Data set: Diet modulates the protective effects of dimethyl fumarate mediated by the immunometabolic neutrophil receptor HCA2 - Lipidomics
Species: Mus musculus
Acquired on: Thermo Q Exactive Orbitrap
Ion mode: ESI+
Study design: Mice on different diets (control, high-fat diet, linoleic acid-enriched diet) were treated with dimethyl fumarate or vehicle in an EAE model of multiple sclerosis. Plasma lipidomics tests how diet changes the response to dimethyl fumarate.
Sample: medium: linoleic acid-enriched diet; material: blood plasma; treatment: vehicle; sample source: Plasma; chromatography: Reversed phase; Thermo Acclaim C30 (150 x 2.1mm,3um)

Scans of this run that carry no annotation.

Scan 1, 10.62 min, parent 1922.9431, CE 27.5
<x>146.982 184.074 198.090 467.256 577.520 578.529 599.503 600.507 723.495 724.498 782.569 783.573 1878.084 1908.183</x>
<relInt>0.60 0.16 0.12 0.06 0.35 0.08 1.00 0.31 0.65 0.17 0.77 0.30 0.03 0.03</relInt>

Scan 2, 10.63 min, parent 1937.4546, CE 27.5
<x>146.982 184.074 198.089 313.445 443.227 522.551 577.521 578.526 595.396 599.504 600.507 601.513 625.517 626.531 723.492 724.500 725.501 749.511 750.511 760.586 782.568 783.572 784.581 808.587 809.594 880.483 982.251</x>
<relInt>0.40 1.00 0.10 0.03 0.03 0.03 0.16 0.07 0.03 0.42 0.25 0.07 0.15 0.06 0.22 0.12 0.05 0.06 0.04 0.05 0.33 0.23 0.05 0.10 0.04 0.04 0.04</relInt>

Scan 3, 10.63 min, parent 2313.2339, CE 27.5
<x>166.661 170.044 184.074 190.714 198.089 293.270 327.981 368.002 478.332 504.348 577.522 578.529 599.504 667.075 723.496 724.498 760.590 782.563 783.576 805.737 961.516 975.228 1172.858</x>
<relInt>0.03 0.03 1.00 0.03 0.16 0.04 0.04 0.05 0.15 0.26 0.11 0.06 0.16 0.05 0.15 0.09 0.06 0.22 0.07 0.06 0.05 0.06 0.09</relInt>

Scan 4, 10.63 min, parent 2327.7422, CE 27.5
<x>168.649 171.642 174.328 184.074 186.389 197.095 198.088 208.562 240.376 354.788 504.342 577.524 599.499 625.521 723.488 749.509 760.588 766.819 782.569 808.583 1180.236 1678.643 2263.768</x>
<relInt>0.05 0.05 0.05 1.00 0.05 0.05 0.19 0.05 0.06 0.06 0.10 0.15 0.42 0.19 0.35 0.13 0.10 0.08 0.38 0.23 0.09 0.10 0.10</relInt>

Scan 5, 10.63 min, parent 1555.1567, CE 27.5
<x>146.982 170.389 184.074 190.335 198.088 208.579 259.905 577.518 599.508 625.516 723.496 782.569</x>
<relInt>0.30 0.05 1.00 0.06 0.06 0.07 0.06 0.10 0.33 0.10 0.16 0.14</relInt>

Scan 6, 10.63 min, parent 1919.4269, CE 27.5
<x>172.957 184.074 198.089 205.240 255.643 368.713 478.335 504.349 1116.178 1462.115</x>
<relInt>0.08 1.00 0.21 0.09 0.11 0.12 0.26 0.40 0.16 0.17</relInt>

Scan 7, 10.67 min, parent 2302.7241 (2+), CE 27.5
<x>577.522 599.503 600.508 723.495 724.502 782.570 783.574 1542.147 1543.151</x>
<relInt>0.11 0.42 0.09 0.49 0.11 1.00 0.21 0.10 0.06</relInt>

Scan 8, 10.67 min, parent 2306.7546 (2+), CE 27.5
<x>577.524 578.524 599.504 600.508 601.509 625.521 626.524 723.495 724.498 725.502 749.514 760.587 761.591 762.596 774.604 775.604 782.570 783.574 784.576 786.602 787.603 808.588 809.590 1520.162 1521.173 1543.136 1546.185 1547.169</x>
<relInt>0.08 0.04 0.20 0.14 0.08 0.04 0.04 0.23 0.17 0.07 0.06 1.00 0.33 0.05 0.08 0.05 0.52 0.40 0.19 0.42 0.12 0.13 0.06 0.15 0.11 0.05 0.20 0.10</relInt>

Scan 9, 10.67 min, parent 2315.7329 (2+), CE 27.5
<x>577.521 578.523 599.502 600.508 625.518 723.496 724.502 749.514 760.590 774.606 782.569 783.573 784.581 808.585 809.594 1542.159 1543.154 1568.176</x>
<relInt>0.14 0.03 0.47 0.10 0.09 0.54 0.13 0.12 0.03 0.05 1.00 0.28 0.03 0.21 0.05 0.10 0.06 0.04</relInt>

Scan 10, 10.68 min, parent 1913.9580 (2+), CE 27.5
<x>599.502 600.505 723.497 724.499 725.505 760.588 761.590 762.596 774.604 775.607 782.566 783.571 784.582 786.600 787.608 1520.165 1521.174 1522.183 1544.133 1546.182 1547.182</x>
<relInt>0.11 0.08 0.09 0.10 0.04 1.00 0.35 0.07 0.05 0.04 0.19 0.18 0.07 0.20 0.09 0.16 0.12 0.04 0.03 0.14 0.08</relInt>

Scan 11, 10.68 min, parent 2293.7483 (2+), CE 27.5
<x>578.527 599.503 600.502 601.509 631.902 723.495 724.498 725.505 760.586 760.722 761.590 774.602 775.613 782.570 783.573 784.578 786.601 787.604 906.115 1520.156 1521.172 1522.171 1544.152 1546.205 1547.181 2153.905 2457.308 4563.105</x>
<relInt>0.04 0.17 0.13 0.06 0.03 0.20 0.13 0.05 1.00 0.04 0.36 0.06 0.05 0.44 0.36 0.11 0.17 0.05 0.03 0.25 0.18 0.06 0.07 0.15 0.05 0.04 0.04 0.05</relInt>

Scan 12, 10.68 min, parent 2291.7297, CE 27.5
<x>184.074 198.089 577.523 599.501 600.507 723.494 724.501 760.587 782.571 783.574</x>
<relInt>1.00 0.05 0.08 0.23 0.07 0.18 0.05 0.09 0.32 0.09</relInt>

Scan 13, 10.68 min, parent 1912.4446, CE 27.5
<x>146.982 184.074 185.077 198.090 577.521 599.503 600.505 723.495 724.499 760.585 782.569 783.570</x>
<relInt>0.12 1.00 0.05 0.06 0.06 0.19 0.08 0.14 0.07 0.07 0.17 0.08</relInt>

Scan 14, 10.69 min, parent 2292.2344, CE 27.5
<x>184.074 185.077 198.089 577.519 599.502 600.510 723.495 724.505 760.588 761.596 782.569 783.575</x>
<relInt>1.00 0.05 0.06 0.10 0.21 0.06 0.18 0.05 0.07 0.04 0.30 0.11</relInt>

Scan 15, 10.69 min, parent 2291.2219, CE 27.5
<x>184.074 185.077 198.089 444.336 491.877 577.522 599.504 688.613 723.498 724.500 760.588 782.569 783.585 1090.172</x>
<relInt>1.00 0.06 0.05 0.04 0.04 0.06 0.21 0.03 0.20 0.04 0.11 0.29 0.05 0.04</relInt>

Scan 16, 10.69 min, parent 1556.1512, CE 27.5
<x>144.429 146.982 168.350 184.074 185.077 198.090 279.507 468.257 531.271 577.523 578.532 599.502 600.506 603.537 625.517 626.524 723.499 724.505 749.515 782.570 783.573 808.593 809.597 1019.074 1302.111</x>
<relInt>0.03 0.86 0.04 1.00 0.11 0.11 0.04 0.06 0.07 0.35 0.09 0.75 0.24 0.08 0.23 0.12 0.51 0.17 0.17 0.51 0.23 0.19 0.08 0.07 0.07</relInt>

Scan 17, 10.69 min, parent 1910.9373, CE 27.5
<x>146.982 165.052 184.074 230.771 374.692 577.523 599.502 723.498 760.588 782.567</x>
<relInt>0.11 0.04 1.00 0.05 0.05 0.09 0.27 0.15 0.13 0.28</relInt>

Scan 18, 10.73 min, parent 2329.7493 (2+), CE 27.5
<x>577.522 599.503 600.505 601.514 603.535 625.517 626.522 649.523 650.515 723.496 724.498 725.500 749.514 750.516 760.587 773.508 774.612 782.569 783.572 784.578 808.583 809.589 810.600 829.442 832.588 833.587 1520.195 1570.167</x>
<relInt>0.14 0.54 0.23 0.04 0.04 0.15 0.07 0.07 0.05 0.58 0.23 0.05 0.19 0.06 0.22 0.06 0.04 1.00 0.58 0.11 0.33 0.14 0.13 0.03 0.07 0.05 0.04 0.09</relInt>

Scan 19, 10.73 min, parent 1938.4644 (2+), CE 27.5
<x>306.950 480.651 577.516 581.522 599.503 600.503 649.522 723.497 724.499 749.516 760.585 761.589 782.569 783.578 784.576 786.604 807.243 808.589 810.599 832.581 1954.347 3728.126</x>
<relInt>0.08 0.07 0.09 0.08 0.43 0.33 0.13 0.32 0.24 0.15 1.00 0.24 0.75 0.46 0.14 0.27 0.10 0.21 0.33 0.13 0.12 0.14</relInt>

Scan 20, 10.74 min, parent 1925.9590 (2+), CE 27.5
<x>289.931 343.521 349.953 407.304 515.357 599.503 723.503 724.493 760.588 761.588 782.573 783.574 784.590 786.602 810.604 1205.418 1520.168 1521.162 1795.697 3406.015</x>
<relInt>0.08 0.08 0.09 0.08 0.10 0.19 0.17 0.13 1.00 0.31 0.38 0.24 0.12 0.12 0.23 0.11 0.16 0.13 0.14 0.19</relInt>

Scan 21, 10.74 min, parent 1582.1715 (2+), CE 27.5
<x>504.348 526.333 577.523 599.503 600.502 625.519 626.520 649.519 650.526 723.494 724.497 749.516 750.508 760.592 773.509 774.518 782.571 783.574 784.574 808.585 809.586 810.603 832.583 833.589 900.197</x>
<relInt>0.14 0.14 0.18 0.73 0.25 0.27 0.15 0.80 0.57 0.57 0.32 0.23 0.17 0.37 0.47 0.23 1.00 0.49 0.30 0.36 0.21 0.44 0.67 0.39 0.11</relInt>

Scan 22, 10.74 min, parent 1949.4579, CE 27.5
<x>146.982 184.074 198.089 577.524 578.527 599.501 600.505 603.543 625.512 637.715 649.521 723.494 724.496 749.510 760.587 782.567 783.575 808.586 832.595</x>
<relInt>0.30 1.00 0.09 0.08 0.03 0.29 0.17 0.05 0.16 0.03 0.12 0.24 0.07 0.07 0.07 0.26 0.12 0.08 0.07</relInt>

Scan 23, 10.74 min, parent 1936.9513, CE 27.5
<x>146.982 184.074 198.089 229.948 264.979 319.700 429.527 577.520 599.502 600.509 625.520 649.517 723.501 724.499 760.590 773.506 782.571 783.574 1250.189</x>
<relInt>0.24 1.00 0.09 0.03 0.03 0.04 0.05 0.07 0.26 0.11 0.04 0.09 0.18 0.09 0.06 0.05 0.26 0.11 0.05</relInt>

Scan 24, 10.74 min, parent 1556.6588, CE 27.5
<x>146.982 184.074 185.077 198.089 577.513 599.502 649.521 723.496 782.568 915.924 961.429 966.574</x>
<relInt>0.14 1.00 0.07 0.04 0.06 0.12 0.05 0.08 0.10 0.04 0.04 0.03</relInt>

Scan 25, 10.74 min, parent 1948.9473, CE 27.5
<x>146.982 184.074 198.090 217.856 240.175 321.394 321.815 469.263 577.521 599.503 600.511 625.530 649.524 650.520 723.493 724.496 749.518 758.466 782.573 783.576 808.585</x>
<relInt>0.47 1.00 0.10 0.06 0.06 0.06 0.07 0.06 0.20 0.67 0.20 0.08 0.10 0.08 0.38 0.09 0.11 0.07 0.43 0.17 0.13</relInt>

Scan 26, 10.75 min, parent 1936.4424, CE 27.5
<x>146.982 184.074 198.090 237.455 294.753 300.049 484.836 497.854 577.522 599.505 723.502 782.574 783.572 968.413</x>
<relInt>0.28 1.00 0.07 0.06 0.07 0.07 0.08 0.09 0.15 0.39 0.27 0.30 0.17 0.10</relInt>

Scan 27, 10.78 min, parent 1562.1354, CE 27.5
<x>184.074 507.241 507.308 878.771</x>
<relInt>1.00 0.03 0.04 0.03</relInt>

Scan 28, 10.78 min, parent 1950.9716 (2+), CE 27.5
<x>294.101 299.851 668.419 760.585 761.597 782.575 783.570 810.603 811.612 923.894 964.565 1339.850 1852.628 2381.348</x>
<relInt>0.14 0.14 0.20 1.00 0.42 0.34 0.22 0.29 0.26 0.19 0.20 0.21 0.21 0.24</relInt>

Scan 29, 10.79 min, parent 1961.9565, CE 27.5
<x>138.341 146.982 184.074 198.089 249.938 314.228 379.944 427.895 503.260 534.980 580.872 599.504 625.520 649.521 723.493 760.585 782.572 783.577</x>
<relInt>0.04 0.12 1.00 0.08 0.04 0.05 0.04 0.05 0.05 0.05 0.05 0.15 0.06 0.15 0.10 0.06 0.12 0.06</relInt>

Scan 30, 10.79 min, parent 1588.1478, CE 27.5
<x>184.074 185.077 209.827 296.789 335.986 409.113 419.410 431.580 442.377 477.652 768.309 880.633 891.128</x>
<relInt>1.00 0.04 0.03 0.03 0.03 0.04 0.03 0.03 0.04 0.04 0.04 0.04 0.05</relInt>
